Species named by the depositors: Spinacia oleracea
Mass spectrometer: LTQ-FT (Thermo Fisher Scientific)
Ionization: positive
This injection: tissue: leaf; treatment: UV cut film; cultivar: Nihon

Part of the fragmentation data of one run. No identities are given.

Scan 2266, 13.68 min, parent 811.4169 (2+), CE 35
666.0947 (39), 679.7408 (58), 680.4857 (86), 722.6901 (36), 736.2795 (98), 736.9811 (100), 788.1097 (30), 793.5401 (13), 1065.4011 (18), 1066.4487 (10), 1164.4645 (39), 1165.4772 (24), 1221.4426 (18), 1222.4089 (14)

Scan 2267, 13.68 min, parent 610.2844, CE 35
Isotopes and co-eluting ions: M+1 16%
174.1757 (3), 195.0632 (17), 236.1811 (10), 365.2227 (14), 366.2173 (6), 368.1971 (10), 397.2710 (100), 398.2758 (23), 436.0571 (12), 448.1502 (97), 449.1758 (23), 577.2084 (22), 578.2211 (8), 591.2147 (3)

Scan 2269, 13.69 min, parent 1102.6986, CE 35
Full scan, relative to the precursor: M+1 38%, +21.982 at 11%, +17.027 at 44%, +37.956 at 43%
339.0399 (8), 372.2125 (7), 485.3232 (22), 486.1708 (19), 607.1068 (11), 608.2026 (17), 647.2804 (17), 648.2430 (33), 665.2533 (96), 666.3312 (100), 892.0994 (8), 893.3605 (8), 1044.4124 (38), 1084.4012 (44)

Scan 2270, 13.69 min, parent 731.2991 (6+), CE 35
688.8835 (8), 693.3880 (16), 709.4835 (11), 790.2114 (16), 793.6368 (32), 795.8218 (17), 799.1860 (57), 822.8131 (30), 826.2807 (66), 828.1912 (18), 831.8718 (100), 838.6696 (12), 897.9768 (9), 950.2018 (15)

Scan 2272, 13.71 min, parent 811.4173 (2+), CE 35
666.1107 (33), 680.1260 (92), 680.9542 (17), 722.6557 (20), 723.3771 (11), 736.2229 (45), 736.9590 (100), 788.3369 (23), 1065.3516 (9), 1066.4156 (8), 1164.4957 (20), 1165.4744 (23), 1221.5914 (10), 1222.5415 (12)

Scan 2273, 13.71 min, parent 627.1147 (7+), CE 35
229.1284 (17), 581.7855 (12), 594.5286 (15), 608.3051 (20), 658.5929 (14), 661.5534 (53), 666.3536 (66), 685.7560 (21), 688.7741 (100), 692.6625 (13), 693.4118 (58), 716.2885 (14), 793.7961 (27), 799.2962 (85)

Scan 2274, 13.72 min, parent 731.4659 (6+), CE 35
688.7203 (14), 693.9345 (11), 790.1486 (20), 793.7812 (33), 799.1176 (43), 799.7222 (20), 822.9499 (30), 826.2769 (78), 828.3362 (27), 831.9179 (100), 838.7538 (14), 950.3284 (18), 964.6232 (11), 998.7104 (16)

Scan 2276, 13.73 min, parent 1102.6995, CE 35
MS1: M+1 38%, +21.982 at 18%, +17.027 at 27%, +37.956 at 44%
339.1656 (10), 485.4049 (16), 486.3047 (19), 487.1867 (9), 607.2810 (8), 608.3622 (8), 647.2812 (21), 648.2891 (30), 665.1570 (78), 666.3268 (100), 892.7754 (7), 893.6187 (6), 1044.3970 (25), 1084.5917 (27)

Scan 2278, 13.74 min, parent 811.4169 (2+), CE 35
665.7326 (11), 666.5033 (16), 680.0535 (68), 680.9514 (8), 722.6197 (21), 727.6537 (7), 736.5064 (100), 737.3846 (17), 788.0886 (15), 1065.4148 (8), 1164.4468 (20), 1165.4731 (17), 1221.4561 (10), 1222.4287 (10)

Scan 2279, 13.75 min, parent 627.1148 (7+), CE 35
229.1807 (18), 608.2504 (19), 658.5419 (17), 661.6190 (44), 663.1036 (13), 666.2786 (53), 685.8737 (17), 688.7925 (100), 692.9155 (24), 693.5524 (45), 698.8430 (13), 754.4073 (12), 793.6963 (32), 799.2812 (83)

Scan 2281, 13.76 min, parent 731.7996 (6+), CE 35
688.8297 (17), 790.0034 (12), 793.5819 (27), 794.3522 (12), 795.7654 (17), 799.3975 (82), 822.7572 (26), 825.7924 (13), 826.4732 (71), 828.1801 (18), 831.9329 (100), 839.0408 (10), 950.3674 (19), 998.5078 (13)

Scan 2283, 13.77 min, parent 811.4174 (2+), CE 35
665.7226 (15), 666.4307 (18), 680.0687 (100), 680.9564 (14), 722.5981 (25), 736.2625 (69), 736.9865 (84), 788.0644 (24), 793.3020 (14), 1065.4009 (10), 1164.4635 (27), 1165.5220 (20), 1221.4614 (12), 1222.4093 (10)

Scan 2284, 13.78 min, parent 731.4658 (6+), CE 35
661.7231 (16), 693.1569 (10), 709.5637 (20), 793.7342 (36), 795.7402 (27), 799.3420 (60), 822.7485 (26), 826.3668 (81), 828.3993 (28), 831.9495 (100), 838.7044 (18), 950.6519 (13), 984.2047 (11), 998.3674 (13)

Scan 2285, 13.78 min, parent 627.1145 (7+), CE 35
229.1614 (22), 608.3125 (18), 658.5656 (23), 661.6132 (59), 663.1910 (16), 666.2439 (79), 685.8891 (32), 688.8344 (100), 693.4745 (69), 699.1459 (19), 754.5424 (18), 793.6817 (45), 795.6859 (19), 799.2137 (95)

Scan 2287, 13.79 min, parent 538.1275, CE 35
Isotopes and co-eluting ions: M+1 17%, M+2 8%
231.0767 (13), 305.9694 (17), 317.0356 (8), 333.9776 (100), 409.0376 (48), 520.1410 (10)

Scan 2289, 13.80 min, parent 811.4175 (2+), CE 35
665.8504 (12), 666.4677 (14), 679.8065 (42), 680.4966 (44), 722.5867 (18), 736.5634 (100), 737.4302 (15), 788.0314 (18), 793.1271 (7), 1065.3600 (8), 1164.4342 (19), 1165.4347 (13), 1221.4615 (12), 1222.5396 (6)

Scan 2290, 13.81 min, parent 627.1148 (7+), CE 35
229.2415 (18), 594.5521 (15), 608.2675 (15), 658.6514 (18), 661.6237 (52), 663.1884 (18), 665.7470 (16), 666.3791 (54), 685.8349 (23), 688.7719 (100), 692.5539 (16), 693.4333 (51), 793.9354 (27), 799.2830 (75)

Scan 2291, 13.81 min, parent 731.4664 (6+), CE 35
688.8287 (10), 693.3347 (14), 790.1260 (11), 793.2889 (9), 793.9488 (16), 795.3417 (11), 799.3549 (56), 822.6637 (20), 826.2693 (58), 828.2534 (19), 831.9138 (100), 950.4523 (12), 991.0562 (9), 998.8230 (11)

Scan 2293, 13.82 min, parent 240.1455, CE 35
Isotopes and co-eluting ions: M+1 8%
165.0449 (9), 176.1779 (16), 194.2138 (100), 195.1341 (6), 197.0975 (4), 198.9947 (6), 205.1392 (4), 207.0965 (10), 222.1483 (30), 223.2469 (2), 228.0431 (6), 231.2222 (9), 231.8710 (3)

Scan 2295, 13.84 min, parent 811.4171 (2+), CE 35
666.0576 (22), 680.0467 (72), 680.8858 (9), 722.6163 (17), 736.5446 (100), 737.3708 (21), 788.1044 (15), 793.0601 (7), 1065.4238 (8), 1066.4404 (6), 1164.4640 (19), 1165.4517 (15), 1221.4700 (9), 1222.5089 (9)

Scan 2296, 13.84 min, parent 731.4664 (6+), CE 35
693.3466 (24), 709.6675 (19), 790.0621 (12), 793.7328 (36), 795.6028 (26), 799.2455 (71), 822.7593 (24), 826.2684 (78), 828.2501 (31), 831.3167 (11), 831.9691 (100), 838.5579 (18), 949.9778 (13), 964.5955 (12)

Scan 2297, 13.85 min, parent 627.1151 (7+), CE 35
229.1394 (22), 608.4584 (19), 658.7232 (22), 661.7983 (61), 666.2321 (87), 685.8116 (21), 688.7625 (100), 693.4316 (67), 699.1739 (21), 754.7344 (15), 790.1961 (19), 793.5977 (30), 795.3728 (22), 799.3828 (91)

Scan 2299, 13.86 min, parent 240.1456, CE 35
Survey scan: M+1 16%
128.9563 (8), 151.9613 (8), 166.2046 (5), 170.1468 (5), 176.0687 (9), 194.1885 (100), 202.1224 (5), 203.9709 (23), 205.0024 (8), 207.2242 (10), 222.0944 (66), 223.0659 (10), 225.2851 (16), 230.7786 (10)

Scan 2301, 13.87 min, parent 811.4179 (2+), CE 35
666.0739 (21), 680.0117 (69), 680.9149 (13), 722.6330 (22), 727.6609 (7), 736.5689 (100), 737.4361 (18), 788.0413 (15), 793.5112 (9), 1065.4264 (9), 1164.4719 (19), 1165.5232 (15), 1221.4521 (10), 1222.4066 (9)

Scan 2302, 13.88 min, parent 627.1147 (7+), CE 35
229.2440 (18), 658.6276 (15), 661.6473 (69), 666.3745 (70), 685.8132 (20), 688.7582 (100), 692.7433 (20), 693.5076 (61), 698.9736 (15), 717.8953 (17), 768.3752 (17), 793.7868 (28), 795.4270 (18), 799.3401 (88)

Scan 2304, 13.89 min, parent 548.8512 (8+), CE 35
229.1772 (8), 529.1547 (9), 535.4200 (23), 590.5264 (11), 594.4188 (11), 597.3528 (100), 624.4271 (31), 633.8818 (31), 638.2199 (11), 643.3802 (34), 653.1238 (13), 665.1137 (12), 666.4663 (12), 670.8109 (22)

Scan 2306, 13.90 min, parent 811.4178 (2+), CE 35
666.1661 (24), 679.7262 (24), 680.4373 (53), 722.6776 (18), 736.6170 (100), 737.4648 (21), 788.5795 (14), 793.1544 (9), 1065.3630 (10), 1066.4268 (11), 1164.4358 (13), 1165.4277 (17), 1221.4978 (10), 1222.5339 (9)

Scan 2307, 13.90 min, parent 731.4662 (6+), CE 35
693.5074 (18), 709.6618 (15), 793.6284 (34), 799.3195 (76), 805.9968 (12), 822.8085 (32), 826.2620 (86), 828.1478 (24), 831.9542 (100), 950.0274 (11), 960.0964 (16), 964.5079 (17), 998.6253 (18), 1005.5811 (10)

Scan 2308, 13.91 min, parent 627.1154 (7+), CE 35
229.1733 (22), 608.3188 (30), 658.5617 (16), 661.6574 (68), 666.2668 (81), 685.9658 (26), 688.7838 (95), 693.4338 (49), 717.9620 (18), 760.4009 (19), 768.4465 (14), 793.6548 (46), 795.6574 (21), 799.2659 (100)

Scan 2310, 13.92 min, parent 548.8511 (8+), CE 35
535.5186 (12), 587.6121 (9), 594.3737 (11), 597.3317 (100), 624.4814 (33), 633.9907 (41), 638.3931 (10), 643.1893 (14), 643.8641 (19), 653.0468 (10), 665.1879 (9), 666.3126 (19), 671.0217 (19), 714.9810 (9)

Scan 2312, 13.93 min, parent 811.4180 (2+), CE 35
665.7650 (11), 666.4941 (15), 679.7390 (33), 680.4852 (53), 722.9818 (12), 736.5692 (100), 737.4420 (18), 788.1221 (16), 1065.3893 (10), 1066.4425 (9), 1164.4482 (19), 1165.4689 (16), 1221.5187 (12), 1222.4912 (8)

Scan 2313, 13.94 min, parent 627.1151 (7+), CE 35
229.2209 (19), 590.6440 (15), 608.4410 (23), 658.7371 (20), 661.6600 (66), 665.9168 (46), 666.5621 (47), 688.6948 (66), 692.6388 (27), 693.5311 (62), 699.2484 (22), 793.2250 (19), 793.8496 (25), 799.1299 (100)

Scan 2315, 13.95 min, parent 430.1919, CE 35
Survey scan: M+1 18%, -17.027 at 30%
173.1568 (22), 182.1453 (35), 214.9274 (69), 232.1927 (15), 232.9046 (100), 250.9815 (27), 280.3232 (22), 280.9427 (19), 282.0531 (23), 294.6857 (23), 393.9384 (35), 394.7610 (73), 411.2999 (28), 412.2718 (38)

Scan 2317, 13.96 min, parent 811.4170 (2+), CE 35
665.8363 (13), 666.5673 (14), 680.0507 (61), 680.8996 (17), 722.6150 (19), 736.6025 (100), 737.4574 (15), 787.7498 (7), 788.4048 (10), 1065.3721 (7), 1164.4757 (20), 1165.5022 (14), 1221.7095 (10), 1222.5490 (8)

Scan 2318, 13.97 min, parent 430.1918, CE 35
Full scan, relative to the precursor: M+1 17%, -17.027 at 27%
182.1247 (30), 185.1260 (16), 215.0142 (43), 233.0017 (100), 267.2440 (44), 282.2020 (52), 283.0683 (23), 295.1147 (18), 365.3577 (18), 411.1125 (24), 412.1017 (54), 412.7712 (18), 418.0590 (25), 420.8195 (23)

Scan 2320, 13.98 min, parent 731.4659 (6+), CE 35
688.7098 (13), 693.4421 (12), 709.5325 (10), 790.1324 (11), 793.6497 (29), 799.3145 (50), 822.7236 (13), 826.2576 (81), 828.2162 (21), 831.8804 (100), 838.8103 (14), 950.5175 (10), 964.6814 (10), 998.5154 (11)

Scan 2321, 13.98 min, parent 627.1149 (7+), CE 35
229.1898 (19), 608.2572 (21), 661.6844 (58), 663.1135 (20), 666.3139 (71), 685.8215 (23), 688.8148 (96), 693.3906 (61), 699.1227 (18), 760.4578 (17), 771.8594 (17), 793.6375 (38), 795.6942 (20), 799.3235 (100)

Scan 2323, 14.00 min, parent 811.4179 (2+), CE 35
666.0469 (22), 680.0700 (71), 680.8990 (12), 722.2757 (10), 723.0365 (12), 736.5587 (100), 737.4287 (16), 788.0479 (17), 793.1865 (7), 1065.4221 (9), 1164.4886 (22), 1165.4558 (16), 1221.4679 (11), 1222.4928 (8)

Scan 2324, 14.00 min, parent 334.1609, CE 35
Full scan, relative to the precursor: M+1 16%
189.1437 (13), 217.0358 (100), 298.0760 (10), 316.0985 (94)

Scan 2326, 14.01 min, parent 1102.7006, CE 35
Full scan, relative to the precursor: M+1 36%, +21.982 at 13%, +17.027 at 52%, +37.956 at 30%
339.2821 (6), 485.2523 (13), 486.2881 (18), 504.3177 (6), 536.3903 (7), 607.2394 (11), 647.2240 (21), 648.3334 (27), 665.2460 (60), 666.3380 (100), 989.3119 (9), 1043.6833 (6), 1044.5127 (36), 1084.5253 (34)

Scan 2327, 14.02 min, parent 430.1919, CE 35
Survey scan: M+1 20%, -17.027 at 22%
214.9905 (23), 233.1387 (24), 250.0143 (24), 250.9181 (21), 252.1629 (20), 267.2558 (17), 268.1046 (17), 282.0518 (100), 283.1684 (70), 294.9406 (13), 365.2817 (29), 394.3545 (19), 411.2332 (50), 412.1423 (49)

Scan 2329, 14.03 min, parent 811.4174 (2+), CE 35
665.7868 (11), 666.4897 (16), 680.0267 (68), 680.9244 (17), 722.5816 (20), 736.5406 (100), 737.4327 (13), 788.0919 (14), 793.2289 (9), 1065.4121 (10), 1164.4229 (20), 1165.4744 (16), 1221.4304 (10), 1222.4917 (8)

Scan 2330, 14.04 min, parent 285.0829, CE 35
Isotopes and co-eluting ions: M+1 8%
153.0564 (100)

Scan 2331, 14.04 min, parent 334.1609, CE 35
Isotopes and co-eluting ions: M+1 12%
189.1762 (13), 216.9939 (100), 298.0953 (9), 316.1372 (100)

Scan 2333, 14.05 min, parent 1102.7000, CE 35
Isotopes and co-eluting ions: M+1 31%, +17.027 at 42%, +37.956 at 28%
339.0036 (7), 485.2877 (15), 486.2452 (15), 487.2272 (7), 607.2959 (8), 647.2722 (15), 648.3643 (23), 665.2369 (53), 666.2192 (100), 746.2632 (7), 892.3441 (10), 971.5414 (8), 1044.2990 (24), 1084.6421 (34)

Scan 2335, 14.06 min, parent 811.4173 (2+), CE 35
666.0097 (24), 679.7309 (32), 680.4825 (42), 722.5863 (16), 736.5580 (100), 737.3948 (13), 787.7954 (8), 788.6039 (11), 793.1085 (8), 1065.3811 (9), 1164.4515 (19), 1165.5038 (16), 1221.4817 (9), 1222.4536 (9)

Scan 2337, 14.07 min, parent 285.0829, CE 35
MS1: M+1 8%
152.9904 (100)

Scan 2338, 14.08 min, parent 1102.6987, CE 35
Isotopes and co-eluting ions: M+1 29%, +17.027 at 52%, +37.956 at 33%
391.2443 (10), 485.2701 (16), 486.2365 (20), 607.3992 (14), 608.3429 (6), 647.1887 (16), 648.3672 (19), 665.2067 (79), 666.2331 (100), 891.8920 (10), 893.4480 (6), 989.3589 (6), 1044.4056 (34), 1084.5809 (45)

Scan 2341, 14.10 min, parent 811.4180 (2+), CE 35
666.0738 (26), 679.7532 (23), 680.4296 (54), 722.7361 (18), 736.2824 (36), 736.9307 (100), 788.2693 (22), 793.3138 (7), 1065.2784 (7), 1164.5552 (17), 1165.4976 (18), 1166.5077 (9), 1221.5120 (8), 1222.4827 (12)

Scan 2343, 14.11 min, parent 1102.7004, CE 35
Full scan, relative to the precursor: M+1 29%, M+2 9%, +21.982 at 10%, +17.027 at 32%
339.1392 (7), 485.2942 (19), 486.3254 (17), 607.3229 (12), 608.2516 (14), 647.4166 (22), 648.2648 (31), 665.1982 (82), 666.2599 (100), 891.9869 (14), 893.2440 (11), 989.4083 (8), 1044.3785 (30), 1084.4177 (45)

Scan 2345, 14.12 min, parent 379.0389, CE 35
309.9956 (100), 310.9686 (86)

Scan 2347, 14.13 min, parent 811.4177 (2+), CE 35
665.7535 (11), 666.4785 (15), 680.0234 (68), 680.9268 (13), 722.3464 (10), 723.0356 (13), 736.5588 (100), 737.4451 (15), 788.0828 (17), 793.0579 (9), 1065.3990 (9), 1164.4225 (17), 1165.4819 (17), 1221.4746 (9)

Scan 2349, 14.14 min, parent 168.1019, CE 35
151.1482 (100)

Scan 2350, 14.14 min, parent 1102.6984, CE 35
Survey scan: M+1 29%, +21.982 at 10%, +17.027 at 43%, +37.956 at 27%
339.2246 (7), 485.2463 (18), 486.2791 (19), 607.3108 (10), 608.2888 (8), 647.3965 (20), 648.3110 (32), 665.2101 (70), 666.2907 (100), 835.2037 (7), 860.3585 (8), 893.3241 (7), 1044.3137 (34), 1084.4418 (42)

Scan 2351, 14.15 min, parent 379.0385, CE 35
310.0023 (71), 310.9796 (100)

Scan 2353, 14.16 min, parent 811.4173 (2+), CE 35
666.0742 (28), 680.1186 (85), 680.9902 (18), 722.3334 (12), 723.0587 (16), 727.6559 (10), 736.2396 (60), 737.0031 (100), 788.1008 (18), 1065.3866 (9), 1164.4541 (22), 1165.5048 (21), 1221.4308 (11), 1222.5220 (11)

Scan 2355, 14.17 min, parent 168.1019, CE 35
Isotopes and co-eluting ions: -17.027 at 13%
151.1148 (100)

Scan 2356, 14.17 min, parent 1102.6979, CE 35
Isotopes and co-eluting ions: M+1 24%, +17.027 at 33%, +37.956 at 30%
339.1295 (7), 485.2827 (18), 486.1933 (16), 607.3298 (14), 608.4543 (7), 647.1914 (20), 648.2882 (25), 665.2888 (81), 666.3297 (100), 892.1754 (11), 893.3613 (13), 1044.4060 (34), 1084.0044 (8), 1084.6056 (29)

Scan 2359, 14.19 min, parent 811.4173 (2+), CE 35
666.1057 (24), 680.0495 (69), 681.0201 (10), 722.5687 (17), 727.8610 (7), 736.5443 (100), 737.4517 (22), 788.5218 (10), 793.2255 (10), 1065.3177 (8), 1164.4958 (19), 1165.4951 (14), 1221.5449 (10), 1222.5253 (8)

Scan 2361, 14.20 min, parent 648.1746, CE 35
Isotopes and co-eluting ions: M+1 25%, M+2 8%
254.0996 (5), 357.0934 (99), 411.1196 (5), 423.1869 (2), 486.0339 (100), 518.9835 (6), 573.1718 (3)

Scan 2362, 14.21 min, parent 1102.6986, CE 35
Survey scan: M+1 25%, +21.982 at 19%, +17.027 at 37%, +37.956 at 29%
339.1766 (9), 485.3076 (16), 486.3988 (11), 607.2975 (5), 608.3735 (12), 647.2541 (12), 648.3539 (20), 665.2116 (75), 666.1918 (100), 746.2548 (6), 892.3838 (5), 893.3389 (10), 1044.3799 (36), 1084.6089 (36)

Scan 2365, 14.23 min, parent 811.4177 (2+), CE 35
666.1012 (22), 680.0540 (59), 680.9416 (11), 722.6047 (17), 736.5842 (100), 737.5453 (16), 788.0449 (15), 793.5728 (8), 1065.3711 (9), 1066.3794 (6), 1164.4302 (17), 1165.4202 (14), 1221.4624 (11), 1222.4315 (7)

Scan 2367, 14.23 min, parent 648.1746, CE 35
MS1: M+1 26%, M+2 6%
254.0759 (5), 357.1029 (94), 411.0855 (8), 485.9868 (100), 518.9872 (8), 573.0869 (2)

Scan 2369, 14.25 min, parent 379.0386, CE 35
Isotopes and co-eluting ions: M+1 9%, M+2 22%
309.9562 (100), 310.9745 (61)

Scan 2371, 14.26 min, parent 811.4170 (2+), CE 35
666.0851 (21), 679.7657 (38), 680.5599 (50), 722.6365 (20), 736.5745 (100), 737.5609 (19), 788.4861 (11), 793.6024 (8), 1065.4064 (7), 1066.3879 (7), 1164.5125 (20), 1165.4750 (15), 1221.4619 (9), 1222.4304 (9)

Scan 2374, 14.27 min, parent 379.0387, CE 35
231.1938 (2), 309.9942 (100), 310.9431 (96)

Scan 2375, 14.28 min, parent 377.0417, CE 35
308.0110 (83), 309.0002 (100)

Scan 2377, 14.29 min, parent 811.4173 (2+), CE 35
665.7836 (11), 666.5684 (22), 680.1190 (74), 680.9929 (14), 722.6824 (20), 723.4678 (7), 736.6611 (100), 737.4600 (23), 788.1756 (15), 1066.4432 (7), 1164.4360 (19), 1165.4576 (17), 1221.4263 (9), 1222.4402 (8)

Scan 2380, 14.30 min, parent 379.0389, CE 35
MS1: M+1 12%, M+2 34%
231.1543 (3), 310.0008 (100), 310.9736 (98)

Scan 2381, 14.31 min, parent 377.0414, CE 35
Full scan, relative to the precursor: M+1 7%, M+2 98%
307.9853 (56), 308.9576 (100)

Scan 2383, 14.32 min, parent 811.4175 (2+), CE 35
665.7546 (10), 666.3758 (14), 680.0377 (73), 680.9968 (10), 722.3267 (9), 722.9990 (12), 736.5549 (100), 737.4286 (17), 788.0651 (18), 1065.3799 (8), 1164.4614 (20), 1165.4492 (15), 1221.4855 (11), 1222.4446 (8)

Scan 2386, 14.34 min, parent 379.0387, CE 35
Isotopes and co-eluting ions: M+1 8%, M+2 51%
231.1445 (3), 309.9187 (91), 311.0206 (100)

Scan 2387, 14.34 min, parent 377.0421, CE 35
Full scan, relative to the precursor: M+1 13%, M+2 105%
307.9661 (68), 308.9740 (100)

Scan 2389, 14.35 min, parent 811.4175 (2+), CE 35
666.0551 (36), 679.7873 (65), 680.4761 (66), 722.6365 (30), 727.7438 (11), 736.3049 (90), 736.9879 (100), 787.7666 (14), 788.5909 (20), 1065.4133 (13), 1164.4594 (32), 1165.4329 (26), 1221.4315 (15), 1222.4470 (12)

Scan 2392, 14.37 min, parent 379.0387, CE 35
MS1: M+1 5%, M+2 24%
309.9581 (44), 310.9679 (100)

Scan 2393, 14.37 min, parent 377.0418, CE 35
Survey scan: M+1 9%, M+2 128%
307.9999 (100), 308.9912 (98), 312.0952 (4)

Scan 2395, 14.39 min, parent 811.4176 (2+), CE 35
665.7376 (11), 666.5007 (12), 680.0851 (55), 680.9676 (10), 722.3334 (7), 723.0225 (11), 736.5309 (100), 737.4416 (13), 788.0117 (14), 793.1727 (7), 1065.4149 (10), 1164.4524 (19), 1165.4435 (12), 1221.4974 (10)

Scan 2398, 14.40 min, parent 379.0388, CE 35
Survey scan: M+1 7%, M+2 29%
309.9658 (51), 310.9451 (100)

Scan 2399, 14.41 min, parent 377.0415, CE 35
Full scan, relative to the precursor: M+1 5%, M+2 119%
307.9821 (57), 309.0471 (100), 312.1172 (4)

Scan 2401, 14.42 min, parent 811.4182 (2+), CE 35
666.0381 (24), 680.0544 (70), 680.9474 (15), 722.3240 (9), 723.0137 (13), 736.5795 (100), 737.4341 (20), 788.0203 (16), 793.6193 (9), 1066.3790 (8), 1164.3879 (19), 1165.4227 (13), 1221.5162 (10), 1222.5103 (9)

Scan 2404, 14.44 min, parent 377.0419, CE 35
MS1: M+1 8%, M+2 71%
307.9952 (81), 308.9770 (100), 312.1711 (4)

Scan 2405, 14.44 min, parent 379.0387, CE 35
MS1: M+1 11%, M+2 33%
309.9203 (50), 310.9216 (100)

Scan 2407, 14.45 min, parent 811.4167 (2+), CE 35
666.1296 (27), 680.1111 (81), 681.0001 (18), 722.6819 (22), 736.6122 (100), 737.4708 (31), 788.1863 (19), 793.2499 (7), 1065.3409 (8), 1066.4839 (9), 1164.4686 (17), 1165.5233 (26), 1221.4263 (8), 1222.4795 (11)

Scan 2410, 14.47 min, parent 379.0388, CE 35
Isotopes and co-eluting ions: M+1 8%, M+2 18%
309.9860 (56), 310.9749 (100)

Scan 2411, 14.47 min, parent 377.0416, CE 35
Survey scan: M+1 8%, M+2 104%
308.0059 (90), 309.0108 (100), 312.0796 (4), 339.2982 (2)

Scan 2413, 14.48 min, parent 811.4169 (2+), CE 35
665.7183 (10), 666.5013 (28), 680.1354 (74), 680.9056 (13), 722.6988 (20), 727.8735 (9), 736.6130 (100), 737.4116 (30), 788.1837 (16), 1065.4064 (7), 1066.4268 (8), 1164.3975 (15), 1165.4188 (21), 1222.5132 (11)

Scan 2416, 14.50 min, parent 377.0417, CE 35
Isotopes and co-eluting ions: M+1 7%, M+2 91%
307.9530 (55), 308.9332 (100), 312.1347 (4)

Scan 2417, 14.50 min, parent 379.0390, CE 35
309.9799 (80), 310.9556 (100)

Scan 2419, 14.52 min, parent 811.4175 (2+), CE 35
665.7322 (9), 666.5320 (20), 680.1129 (64), 680.8118 (15), 722.6030 (19), 736.5768 (100), 737.4119 (29), 788.5438 (15), 793.0855 (9), 1065.3812 (11), 1164.4780 (18), 1165.5054 (22), 1221.4558 (9), 1222.4404 (12)

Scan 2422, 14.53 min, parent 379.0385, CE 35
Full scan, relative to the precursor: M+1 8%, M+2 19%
310.0225 (84), 310.9795 (100)

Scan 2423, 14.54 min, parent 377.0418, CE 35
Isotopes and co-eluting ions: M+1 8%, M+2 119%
198.1964 (3), 307.9848 (64), 309.0629 (100), 312.1150 (3), 339.3365 (2)
